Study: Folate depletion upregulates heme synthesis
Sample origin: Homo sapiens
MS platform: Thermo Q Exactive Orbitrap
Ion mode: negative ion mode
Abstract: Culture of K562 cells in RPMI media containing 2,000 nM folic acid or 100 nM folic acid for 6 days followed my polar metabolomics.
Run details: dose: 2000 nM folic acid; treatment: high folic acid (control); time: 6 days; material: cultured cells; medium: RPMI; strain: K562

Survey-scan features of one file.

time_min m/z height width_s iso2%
13.57 292.031 8.1e4 16 -
13.61 211.025 1.2e5 66 -
13.64 94.993 1.2e5 107 -
13.64 209.009 8.9e4 13 -
13.68 227.020 2.1e5 16 -
13.68 240.015 1.0e5 14 -
13.72 140.983 1.1e5 13 -
13.75 381.058 1.7e5 19 -
13.97 315.047 4.2e5 14 3
14.01 145.098 7.6e5 22 -
14.01 90.971 2.6e5 20 -
14.01 121.029 1.8e5 122 -
14.01 125.024 1.7e5 28 -
14.04 197.009 3.5e5 28 -
14.04 228.932 1.1e5 49 -
14.12 222.915 1.4e5 56 -
14.19 273.025 2.0e5 16 -
14.23 194.906 1.6e5 35 -
14.23 114.020 1.5e5 13 -
14.23 122.968 1.3e5 90 -
14.23 116.928 1.0e5 33 -
14.26 188.939 1.6e5 83 -
14.30 137.024 1.9e5 24 -
14.34 155.035 2.4e5 20 -
14.37 131.083 6.2e5 7 -
14.37 331.067 1.8e5 23 -
14.37 225.004 8.5e4 18 -
14.41 301.050 1.2e5 35 -
14.45 90.971 2.6e5 26 -
14.45 94.993 1.6e5 37 -
14.45 174.955 1.0e5 232 -
14.48 237.124 2.3e5 289 -
14.48 294.134 9.1e4 156 -
14.48 198.954 8.1e4 212 -
14.50 235.121 1.3e5 51 -
14.52 203.020 1.1e5 33 -
14.52 96.977 8.3e4 232 -
14.54 391.180 1.6e5 20 -
14.54 565.294 9.9e4 14 -
14.54 295.034 9.0e4 33 -
14.55 223.025 3.3e5 136 -
14.55 178.060 2.8e5 28 -
14.55 521.327 2.0e5 13 5
14.55 164.056 2.0e5 28 -
14.59 195.086 6.6e5 28 -
14.59 156.078 2.8e5 22 -
14.59 290.052 2.3e5 29 -
14.59 229.062 1.6e5 25 -
14.59 174.102 1.4e5 24 -
14.59 294.179 1.0e5 62 -
14.61 347.216 2.2e5 15 -
14.63 183.113 2.0e5 24 -
14.70 293.176 4.5e5 294 -
14.70 235.079 1.7e5 31 -
14.73 154.947 5.4e5 240 -
14.73 232.924 2.3e5 224 -
14.73 173.957 1.6e5 190 -
14.81 94.993 1.8e5 33 -
14.92 186.004 1.4e5 9 -
14.92 116.928 1.4e5 61 -
14.92 114.020 1.1e5 15 -
15.10 135.030 7.9e5 59 -
15.14 90.971 2.9e5 15 -
15.35 90.971 2.6e5 13 -
15.39 94.993 1.9e5 9 -
15.46 143.108 2.5e5 101 -
15.72 90.971 2.8e5 18 -
15.90 94.993 2.1e5 35 -
16.01 76.970 2.1e5 182 -
16.05 121.029 1.5e5 197 -
16.08 90.971 2.5e5 15 -
16.19 115.076 1.3e5 88 -
16.34 94.993 2.6e5 26 -
16.52 90.971 2.5e5 24 -
16.56 156.960 1.2e5 18 -
16.59 156.943 1.9e5 254 -
16.81 94.993 3.0e5 22 -
16.92 90.971 2.7e5 18 -
16.99 406.902 1.6e5 201 -
17.10 328.925 2.2e5 184 -
17.14 250.947 1.9e5 184 -
17.18 135.030 5.4e5 72 -
17.18 314.886 9.8e4 160 -
17.43 94.993 3.3e5 24 -
17.69 254.919 1.5e5 155 -
17.72 154.960 1.1e5 160 -
17.72 172.970 1.1e5 186 -
17.76 90.971 2.6e5 13 -
17.91 94.993 3.8e5 31 -
17.94 100.986 1.8e5 160 -
18.31 94.993 3.9e5 15 -
18.31 122.967 1.9e5 206 -
18.31 156.908 1.2e5 39 -
18.34 135.030 4.2e5 17 -
18.38 100.986 2.4e5 24 -
18.38 105.019 1.9e5 76 -
18.38 128.035 1.1e5 89 -
18.49 94.993 4.1e5 26 -
18.67 344.877 8.9e4 10 -
18.67 417.855 8.4e4 7 -
18.67 364.873 8.2e4 9 -
18.78 112.052 1.1e5 243 -
18.82 200.957 1.5e5 47 -
18.82 82.974 1.3e5 19 -
18.82 944.025 1.1e5 9 -
18.85 162.953 1.0e5 9 -
18.89 188.930 3.6e5 13 -
18.89 439.863 1.0e5 23 -
18.92 372.893 1.9e5 37 -
18.92 222.915 1.9e5 15 -
18.92 306.921 1.8e5 36 -
18.92 122.961 1.2e5 9 -
18.92 450.841 9.7e4 23 -
18.92 220.179 9.1e4 6 -
18.92 419.866 8.9e4 4 -
18.92 667.284 8.8e4 4 -
18.92 134.973 7.7e4 9 -
18.94 364.874 1.4e5 24 -
18.96 228.943 4.3e5 23 -
18.96 767.417 4.1e5 21 -
18.96 560.817 3.7e5 13 -
18.96 825.230 3.5e5 17 -
18.96 122.963 3.4e5 13 -
18.96 162.967 2.8e5 24 -
18.96 266.929 2.7e5 17 -
18.96 256.926 2.4e5 18 -
18.96 91.022 2.4e5 582 -
18.96 789.741 2.3e5 11 -
18.96 878.213 2.3e5 19 -
18.96 654.789 2.0e5 12 -
18.96 76.970 1.7e5 115 -
18.96 228.947 1.7e5 6 -
18.96 334.912 1.6e5 6 -
18.96 440.892 1.6e5 9 -
18.96 310.935 1.5e5 12 -
18.96 328.879 1.2e5 18 -
18.96 262.907 1.2e5 39 -
18.96 909.036 1.1e5 21 -
18.96 397.859 1.1e5 14 -
18.96 100.219 1.0e5 19 -
18.96 347.907 1.0e5 17 -
18.96 683.776 9.9e4 16 -
18.96 335.397 9.5e4 15 -
18.96 73.727 9.2e4 19 -
18.96 246.898 8.2e4 9 -
18.96 70.312 8.2e4 17 -
18.96 235.121 8.0e4 6 -
18.96 311.891 8.0e4 41 -
18.96 558.819 7.7e4 9 -
18.98 613.300 4.1e5 18 -
18.98 294.921 2.5e5 24 -
18.98 696.773 2.1e5 13 -
18.98 648.119 1.1e5 11 -
19.00 484.850 6.7e5 20 -
19.00 772.249 5.3e5 17 -
19.00 686.280 5.1e5 14 -
19.00 739.261 5.0e5 17 -
19.00 838.061 4.7e5 19 -
19.00 983.675 4.4e5 15 -
19.00 633.296 4.2e5 17 -
19.00 202.952 4.0e5 21 -
19.00 732.093 4.0e5 17 -
19.00 228.941 3.3e5 9 -
19.00 246.942 3.1e5 15 -
19.00 389.877 2.4e5 14 -
19.00 91.639 2.3e5 17 -
19.00 400.889 2.2e5 19 -
19.00 204.970 2.2e5 24 -
19.00 91.637 2.1e5 17 -
19.00 376.907 1.5e5 14 -
19.00 315.401 1.5e5 12 -
19.00 478.857 1.5e5 14 -
19.00 653.793 1.3e5 16 -
19.00 189.008 1.1e5 19 -
19.00 349.389 1.1e5 11 -
19.00 103.411 1.1e5 17 -
19.00 76.200 1.0e5 15 -
19.00 402.884 1.0e5 17 -
19.00 76.199 9.9e4 15 -
19.00 416.899 9.5e4 20 -
19.00 83.725 8.0e4 21 -
19.02 580.312 3.1e5 16 -
19.03 442.864 6.5e5 21 -
19.03 802.738 6.5e5 19 -
19.03 719.265 6.2e5 17 -
19.03 758.757 5.9e5 17 -
19.03 789.407 5.7e5 17 -
19.03 666.281 5.0e5 19 -
19.03 754.086 4.9e5 21 -
19.03 82.975 4.9e5 19 -
19.03 860.050 4.8e5 34 -
19.03 560.317 4.4e5 18 -
19.03 171.960 4.3e5 28 -
19.03 683.442 3.9e5 15 -
19.03 480.852 3.3e5 15 -
19.03 237.932 3.1e5 7 -
19.03 845.228 3.0e5 15 -
19.03 386.880 2.0e5 4 -
19.03 270.942 2.0e5 22 -
19.03 124.001 1.7e5 28 -
19.03 692.785 1.6e5 6 -
19.03 79.865 1.6e5 17 -
19.03 190.955 1.6e5 26 -
19.03 79.864 1.6e5 17 -
19.03 102.990 1.6e5 32 -
19.03 246.929 1.5e5 9 -
19.03 440.829 1.5e5 15 -
19.03 103.413 1.4e5 13 -
19.03 860.386 1.4e5 19 -
19.03 362.891 1.3e5 19 -
19.03 70.313 1.1e5 13 -
19.03 188.869 1.1e5 17 -
19.03 527.329 1.1e5 17 -
19.03 82.086 9.8e4 11 -
19.03 73.977 9.7e4 17 -
19.03 82.087 9.0e4 15 -
19.03 227.201 8.5e4 4 -
19.03 556.807 8.1e4 9 -
19.05 277.924 6.1e5 17 -
19.05 343.896 2.2e5 21 -
19.07 864.722 6.4e5 21 -
19.07 970.687 5.4e5 19 -
19.07 228.920 5.0e5 23 -
19.07 295.405 4.1e5 21 -
19.07 122.963 4.0e5 21 -
19.07 873.381 3.9e5 28 -
19.07 400.840 3.3e5 20 -
19.07 334.875 2.9e5 13 -
19.07 931.193 1.8e5 11 -
19.07 489.853 1.5e5 5 -
19.07 754.755 1.3e5 11 -
19.07 100.001 1.1e5 21 -
19.07 951.192 1.1e5 15 -
19.07 270.928 1.1e5 18 -
19.07 417.855 9.8e4 13 -
19.07 505.834 9.4e4 6 -
19.07 303.902 8.7e4 16 -
19.07 485.853 7.8e4 13 -
19.10 950.690 5.3e5 24 -
19.10 792.245 3.4e5 17 -
19.10 895.371 3.2e5 30 -
19.10 334.917 2.6e5 22 -
19.10 400.846 2.3e5 21 -
19.10 188.951 2.1e5 17 -
19.10 294.890 1.9e5 17 -
19.10 269.927 1.9e5 16 -
19.10 291.895 1.7e5 20 -
19.10 979.345 1.6e5 6 -
19.10 454.351 1.5e5 15 -
19.10 356.885 1.4e5 4 -
19.10 449.861 1.4e5 18 -
19.10 719.098 9.9e4 11 -
19.10 538.818 9.4e4 6 -
19.10 352.862 9.3e4 4 -
19.10 244.905 8.4e4 13 -
19.12 434.843 8.0e4 32 -
19.14 207.953 1.9e5 32 -
19.14 334.912 1.3e5 10 -
19.14 438.865 1.3e5 28 -
19.14 661.450 1.1e5 9 -
19.14 333.899 1.0e5 9 -
19.14 394.851 9.8e4 12 -
19.17 101.989 1.7e5 34 -
19.17 966.015 1.2e5 9 -
19.17 296.919 1.1e5 24 -
19.21 344.877 1.6e5 4 -
19.21 154.947 8.7e4 28 -
19.21 188.870 8.3e4 13 -
19.25 944.359 8.1e4 11 -
19.28 228.922 1.3e5 4 -
19.35 134.985 9.6e4 30 -
19.39 878.709 7.9e4 9 -
19.41 640.781 1.1e5 8 -
19.43 138.941 4.5e5 7 -
19.43 840.704 1.9e5 9 -
19.43 734.737 1.5e5 9 -
19.43 693.765 1.5e5 7 -
19.43 746.747 1.4e5 7 -
19.43 673.769 1.3e5 7 -
19.43 726.750 1.2e5 7 -
19.43 620.785 1.2e5 7 -
19.43 779.734 1.1e5 9 -
19.43 567.802 1.1e5 7 -
19.45 408.855 2.2e5 8 -
19.45 375.869 1.3e5 8 -
19.46 350.870 5.5e5 8 5
19.46 416.842 5.2e5 8 6
19.46 456.834 2.6e5 8 -
19.46 522.805 2.0e5 8 -
19.46 355.873 2.0e5 7 -
19.46 628.772 1.9e5 7 -
19.46 562.799 1.5e5 8 -
19.46 681.756 9.6e4 4 -
19.46 648.768 8.5e4 5 -
19.48 363.860 8.9e4 7 -
19.48 578.774 7.7e4 5 -
19.50 310.877 7.0e5 9 7
19.50 432.816 3.7e5 6 10
19.50 472.808 2.1e5 7 -
19.50 644.746 1.5e5 5 -
19.50 538.779 1.4e5 7 -
19.50 424.829 1.4e5 4 -
19.50 660.720 1.1e5 4 -
19.52 366.844 3.6e5 7 -
19.52 554.755 1.0e5 5 -
19.54 326.851 5.9e5 8 13
19.54 118.958 3.3e5 7 -
19.54 448.790 3.1e5 7 14
19.54 140.940 1.9e5 9 -
19.54 178.934 1.6e5 13 -
19.54 488.782 1.3e5 7 -
19.54 570.729 1.0e5 6 -
19.54 676.695 7.8e4 5 -
19.56 382.818 3.2e5 8 17
19.56 504.756 1.2e5 7 -
19.57 464.763 2.4e5 7 29
19.57 520.730 1.1e5 9 -
19.57 586.702 1.1e5 7 -
19.59 342.825 6.9e5 12 22
19.59 602.676 1.3e5 7 -
19.61 139.975 6.2e5 9 -
19.61 156.952 2.9e5 20 -
19.61 200.942 1.7e5 22 -
19.63 618.652 1.3e5 11 -
19.67 254.863 1.1e5 31 -
19.68 320.843 2.7e5 20 -
19.68 116.955 1.1e5 11 -
19.68 236.851 1.0e5 21 -
19.68 598.667 9.8e4 16 -
19.70 634.625 2.3e5 30 71
19.72 552.677 2.6e5 20 -
19.72 254.871 1.9e5 17 -
19.72 172.917 1.9e5 35 -
19.72 554.677 1.3e5 21 -
19.72 772.540 1.1e5 22 71
19.72 314.851 9.9e4 22 -
19.72 116.963 8.9e4 20 -
19.72 734.582 8.2e4 28 -
19.72 736.581 7.7e4 22 -
19.74 240.857 2.5e5 17 -
19.75 436.774 5.2e5 15 35
19.75 74.968 4.7e5 22 -
19.75 474.730 4.7e5 15 -
19.75 612.644 2.9e5 17 59
19.75 568.652 2.6e5 18 -
19.75 172.926 2.4e5 24 -
19.75 476.728 2.1e5 15 -
19.75 652.597 2.0e5 18 33
19.75 378.769 1.7e5 16 -
19.75 296.823 1.5e5 17 -
19.75 177.931 1.3e5 20 -
19.75 516.681 1.2e5 17 -
19.75 434.736 9.8e4 16 -
19.75 98.949 9.5e4 22 -
19.75 232.905 9.1e4 22 -
19.75 788.514 8.7e4 20 -
19.75 752.557 8.4e4 24 -
19.75 574.686 8.4e4 17 -
19.79 398.792 6.6e5 4 -
19.79 496.711 6.6e5 19 49
19.79 480.738 4.7e5 4 -
19.79 326.852 4.5e5 7 -
19.79 216.916 4.4e5 24 -
19.79 416.764 3.2e5 17 19
19.79 382.818 3.2e5 4 -
19.79 298.861 3.1e5 16 -
19.79 178.934 2.8e5 7 -
19.79 464.764 2.5e5 7 -
19.79 536.703 2.0e5 16 -
19.79 400.790 1.9e5 4 -
19.79 596.668 1.8e5 20 -
19.79 194.908 1.8e5 17 -
19.79 458.756 1.7e5 16 -
19.79 520.730 1.6e5 4 -
19.79 482.735 1.5e5 4 -
19.79 116.955 1.3e5 9 -
19.79 602.676 1.3e5 7 -
19.79 141.974 1.0e5 20 -
19.79 420.800 9.1e4 13 -
19.79 620.650 8.9e4 4 -
19.79 460.754 8.6e4 11 -
19.83 143.108 3.0e5 209 -
19.83 650.599 2.7e5 18 -
19.83 536.729 1.2e5 16 -
19.83 375.777 1.1e5 17 -
19.83 750.558 1.1e5 20 -
19.86 260.905 1.4e5 12 -
19.86 570.650 1.3e5 17 -
20.08 235.121 1.7e5 66 -
20.12 94.993 4.1e5 59 -
20.19 118.958 2.7e5 11 -
20.23 94.993 4.5e5 11 -
20.23 464.763 1.2e5 18 -
20.27 90.971 1.9e5 61 -
20.30 382.818 1.2e5 18 -
20.37 326.851 1.6e5 23 -
20.41 90.971 2.0e5 13 -
20.43 366.844 8.0e4 28 -
20.52 244.906 2.1e5 33 -
